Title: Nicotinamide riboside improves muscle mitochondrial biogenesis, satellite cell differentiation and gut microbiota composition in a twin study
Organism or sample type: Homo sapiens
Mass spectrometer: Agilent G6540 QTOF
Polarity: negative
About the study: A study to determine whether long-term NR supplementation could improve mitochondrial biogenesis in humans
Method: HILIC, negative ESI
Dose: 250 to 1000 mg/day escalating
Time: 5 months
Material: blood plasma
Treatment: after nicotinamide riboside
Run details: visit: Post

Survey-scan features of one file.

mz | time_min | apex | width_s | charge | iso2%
616.997 | 1.35 | 1.0e3 | 5 | - | -
1554.995 | 1.35 | 1.0e3 | 2 | - | -
370.999 | 1.35 | 9.7e2 | 7 | - | -
625.002 | 1.35 | 9.5e2 | 17 | - | -
362.998 | 1.35 | 8.8e2 | 3 | - | -
637.005 | 1.35 | 8.3e2 | 11 | - | -
506.991 | 1.35 | 8.1e2 | 8 | - | -
360.989 | 1.35 | 8.0e2 | 13 | - | -
396.997 | 1.36 | 1.2e3 | 5 | - | -
515.000 | 1.36 | 1.2e3 | 10 | - | -
540.993 | 1.36 | 1.2e3 | 28 | - | -
546.994 | 1.36 | 9.6e2 | 5 | - | -
626.999 | 1.37 | 1.0e3 | 21 | - | -
651.003 | 1.37 | 9.5e2 | 17 | - | -
1103.652 | 1.37 | 8.4e2 | 4 | 1 | -
1025.633 | 1.37 | 8.3e2 | 4 | - | -
557.320 | 1.37 | 8.2e2 | 7 | - | -
572.996 | 1.38 | 1.1e3 | 28 | - | -
725.005 | 1.38 | 1.0e3 | 53 | - | -
484.996 | 1.38 | 1.0e3 | 107 | - | -
467.001 | 1.38 | 1.0e3 | 9 | - | -
392.987 | 1.38 | 8.9e2 | 5 | - | -
765.005 | 1.38 | 8.8e2 | 21 | - | -
256.989 | 1.38 | 8.1e2 | 14 | - | -
312.992 | 1.39 | 1.0e3 | 30 | - | -
284.996 | 1.39 | 9.0e2 | 14 | - | -
562.999 | 1.39 | 8.9e2 | 7 | - | -
413.001 | 1.39 | 8.4e2 | 4 | - | -
819.009 | 1.39 | 7.9e2 | 20 | - | -
403.000 | 1.40 | 1.1e3 | 9 | - | -
574.993 | 1.40 | 1.0e3 | 3 | - | -
601.000 | 1.40 | 1.0e3 | 13 | - | -
799.003 | 1.40 | 8.1e2 | 24 | - | -
330.993 | 1.40 | 7.9e2 | 5 | - | -
490.995 | 1.41 | 1.2e3 | 43 | - | -
388.999 | 1.41 | 1.1e3 | 20 | - | -
777.007 | 1.41 | 8.3e2 | 10 | - | -
717.000 | 1.42 | 1.2e3 | 9 | - | -
537.000 | 1.42 | 1.2e3 | 21 | - | -
502.998 | 1.42 | 1.0e3 | 5 | - | -
524.998 | 1.42 | 1.0e3 | 10 | - | -
630.995 | 1.42 | 7.9e2 | 4 | - | -
388.995 | 1.43 | 1.1e3 | 14 | - | -
414.994 | 1.43 | 1.1e3 | 6 | - | -
380.998 | 1.43 | 1.0e3 | 16 | - | -
645.001 | 1.43 | 1.0e3 | 32 | - | -
497.001 | 1.43 | 9.8e2 | 14 | - | -
552.998 | 1.43 | 9.6e2 | 18 | - | -
643.002 | 1.43 | 9.6e2 | 22 | - | -
350.989 | 1.43 | 9.5e2 | 6 | - | -
547.002 | 1.43 | 8.9e2 | 6 | - | -
288.996 | 1.43 | 8.8e2 | 21 | - | -
342.992 | 1.43 | 8.4e2 | 3 | - | -
760.999 | 1.43 | 8.2e2 | 13 | - | -
334.991 | 1.44 | 1.2e3 | 21 | - | -
567.000 | 1.44 | 1.1e3 | 28 | - | -
681.003 | 1.44 | 1.1e3 | 26 | - | -
498.994 | 1.44 | 1.1e3 | 5 | - | -
594.996 | 1.44 | 1.1e3 | 7 | - | -
462.997 | 1.44 | 1.1e3 | 7 | - | -
348.996 | 1.44 | 1.0e3 | 10 | - | -
583.002 | 1.44 | 9.7e2 | 8 | - | -
373.001 | 1.44 | 9.7e2 | 10 | - | -
424.993 | 1.44 | 9.6e2 | 17 | - | -
529.003 | 1.44 | 9.6e2 | 8 | - | -
721.000 | 1.44 | 9.5e2 | 15 | - | -
667.003 | 1.44 | 9.4e2 | 20 | - | -
679.004 | 1.44 | 8.9e2 | 18 | - | -
683.002 | 1.44 | 8.8e2 | 7 | - | -
753.002 | 1.44 | 8.5e2 | 51 | - | -
542.994 | 1.44 | 8.4e2 | 9 | - | -
805.004 | 1.44 | 8.0e2 | 17 | - | -
340.996 | 1.45 | 1.2e3 | 6 | - | -
434.993 | 1.45 | 1.1e3 | 15 | - | -
628.999 | 1.45 | 1.1e3 | 7 | - | -
631.002 | 1.45 | 1.1e3 | 27 | - | -
831.004 | 1.45 | 9.6e2 | 68 | - | -
352.995 | 1.45 | 9.2e2 | 21 | - | -
417.003 | 1.45 | 9.0e2 | 6 | - | -
562.990 | 1.45 | 8.1e2 | 5 | - | -
455.002 | 1.46 | 1.1e3 | 7 | - | -
336.992 | 1.46 | 1.0e3 | 8 | - | -
687.003 | 1.46 | 1.0e3 | 13 | - | -
410.996 | 1.46 | 1.0e3 | 14 | - | -
430.994 | 1.46 | 9.3e2 | 21 | - | -
723.005 | 1.46 | 9.3e2 | 23 | - | -
488.997 | 1.46 | 8.8e2 | 12 | - | -
364.996 | 1.46 | 8.7e2 | 12 | - | -
312.996 | 1.46 | 8.6e2 | 4 | - | -
585.003 | 1.46 | 8.6e2 | 18 | - | -
657.003 | 1.46 | 8.5e2 | 24 | - | -
738.993 | 1.46 | 8.4e2 | 8 | - | -
370.994 | 1.47 | 1.1e3 | 21 | - | -
452.996 | 1.47 | 1.1e3 | 20 | - | -
392.990 | 1.47 | 9.5e2 | 6 | - | -
811.002 | 1.47 | 8.4e2 | 23 | - | -
607.001 | 1.47 | 8.2e2 | 22 | - | -
113.989 | 1.47 | 8.1e2 | 26 | - | -
822.996 | 1.47 | 8.0e2 | 2 | - | -
400.991 | 1.48 | 1.2e3 | 8 | - | -
480.999 | 1.48 | 1.1e3 | 17 | - | -
318.993 | 1.48 | 1.1e3 | 9 | - | -
695.000 | 1.48 | 1.1e3 | 26 | - | -
615.004 | 1.48 | 8.9e2 | 10 | - | -
841.012 | 1.48 | 8.3e2 | 8 | - | -
688.999 | 1.48 | 8.1e2 | 21 | - | -
222.765 | 1.49 | 1.1e3 | 4 | - | -
404.997 | 1.49 | 1.0e3 | 12 | - | -
649.004 | 1.49 | 9.9e2 | 20 | - | -
704.999 | 1.49 | 9.9e2 | 31 | - | -
715.010 | 1.49 | 8.5e2 | 6 | - | -
739.008 | 1.49 | 8.4e2 | 23 | - | -
180.989 | 1.49 | 8.3e2 | 40 | - | -
609.004 | 1.50 | 1.2e3 | 18 | - | -
302.990 | 1.50 | 1.1e3 | 18 | - | -
446.994 | 1.50 | 1.1e3 | 10 | - | -
354.989 | 1.50 | 1.0e3 | 5 | - | -
224.764 | 1.50 | 1.0e3 | 4 | - | -
779.004 | 1.50 | 8.5e2 | 31 | - | -
546.997 | 1.50 | 8.5e2 | 7 | - | -
672.995 | 1.50 | 8.5e2 | 7 | - | -
548.994 | 1.50 | 8.4e2 | 4 | - | -
909.008 | 1.50 | 7.8e2 | 32 | - | -
580.999 | 1.51 | 1.1e3 | 28 | - | -
579.001 | 1.51 | 1.1e3 | 27 | - | -
569.002 | 1.51 | 1.1e3 | 24 | - | -
558.997 | 1.51 | 1.0e3 | 7 | - | -
513.003 | 1.51 | 1.0e3 | 21 | - | -
602.999 | 1.51 | 1.0e3 | 15 | - | -
366.994 | 1.51 | 1.0e3 | 18 | - | -
416.992 | 1.51 | 9.9e2 | 4 | - | -
538.998 | 1.51 | 9.4e2 | 27 | - | -
541.000 | 1.51 | 8.9e2 | 7 | - | -
741.000 | 1.51 | 8.5e2 | 5 | - | -
746.995 | 1.51 | 8.4e2 | 5 | - | -
449.001 | 1.52 | 9.4e2 | 6 | - | -
769.002 | 1.52 | 8.8e2 | 11 | - | -
674.998 | 1.52 | 8.2e2 | 9 | - | -
951.009 | 1.52 | 7.9e2 | 15 | - | -
757.000 | 1.53 | 8.6e2 | 40 | - | -
803.003 | 1.53 | 8.2e2 | 38 | - | -
619.005 | 1.54 | 1.2e3 | 23 | - | -
332.996 | 1.54 | 1.1e3 | 15 | - | -
463.000 | 1.54 | 1.0e3 | 12 | - | -
418.987 | 1.54 | 9.2e2 | 6 | - | -
510.997 | 1.55 | 1.1e3 | 29 | - | -
706.998 | 1.55 | 1.1e3 | 6 | - | -
342.986 | 1.55 | 9.5e2 | 7 | - | -
368.993 | 1.55 | 8.8e2 | 9 | - | -
554.996 | 1.55 | 8.7e2 | 6 | - | -
651.002 | 1.55 | 8.5e2 | 23 | - | -
733.004 | 1.55 | 8.0e2 | 3 | - | -
453.000 | 1.56 | 1.0e3 | 9 | - | -
322.994 | 1.57 | 1.2e3 | 23 | - | -
394.997 | 1.58 | 7.9e2 | 3 | - | -
507.000 | 1.58 | 7.8e2 | 4 | - | -
407.000 | 1.59 | 1.2e3 | 5 | - | -
415.003 | 1.59 | 1.1e3 | 7 | - | -
236.981 | 1.59 | 9.9e2 | 26 | - | -
536.998 | 1.59 | 9.8e2 | 18 | - | -
590.996 | 1.59 | 9.2e2 | 29 | - | -
457.000 | 1.59 | 8.0e2 | 4 | - | -
334.996 | 1.60 | 9.7e2 | 4 | - | -
599.003 | 1.60 | 8.8e2 | 6 | - | -
493.003 | 1.60 | 8.5e2 | 10 | - | -
743.001 | 1.60 | 7.8e2 | 19 | - | -
432.995 | 1.62 | 1.1e3 | 7 | - | -
436.991 | 1.62 | 8.7e2 | 2 | - | -
306.999 | 1.62 | 8.7e2 | 9 | - | -
587.010 | 1.62 | 8.1e2 | 5 | - | -
647.005 | 1.63 | 1.1e3 | 17 | - | -
454.996 | 1.63 | 1.0e3 | 9 | - | -
582.997 | 1.63 | 1.0e3 | 65 | - | -
777.006 | 1.63 | 9.3e2 | 39 | - | -
410.990 | 1.63 | 8.3e2 | 7 | - | -
606.993 | 1.63 | 8.2e2 | 11 | - | -
731.005 | 1.63 | 7.9e2 | 16 | - | -
442.994 | 1.64 | 9.4e2 | 14 | - | -
292.986 | 1.64 | 9.1e2 | 6 | - | -
259.000 | 1.64 | 8.2e2 | 8 | - | -
354.986 | 1.65 | 1.1e3 | 6 | - | -
344.985 | 1.65 | 9.9e2 | 3 | - | -
386.994 | 1.65 | 9.1e2 | 9 | - | -
508.997 | 1.65 | 8.2e2 | 6 | - | -
418.992 | 1.66 | 1.2e3 | 12 | - | -
540.995 | 1.66 | 1.2e3 | 25 | - | -
653.002 | 1.66 | 9.0e2 | 7 | - | -
348.994 | 1.66 | 8.9e2 | 10 | - | -
656.995 | 1.66 | 8.1e2 | 18 | - | -
697.005 | 1.66 | 8.1e2 | 6 | - | -
436.997 | 1.67 | 9.8e2 | 7 | - | -
614.996 | 1.67 | 9.6e2 | 31 | - | -
274.995 | 1.67 | 9.4e2 | 18 | - | -
683.005 | 1.67 | 9.2e2 | 32 | - | -
712.998 | 1.67 | 9.0e2 | 17 | - | -
795.004 | 1.67 | 8.7e2 | 32 | - | -
298.994 | 1.67 | 8.6e2 | 9 | - | -
493.004 | 1.67 | 8.1e2 | 4 | - | -
658.996 | 1.67 | 7.9e2 | 11 | - | -
770.994 | 1.67 | 7.9e2 | 4 | - | -
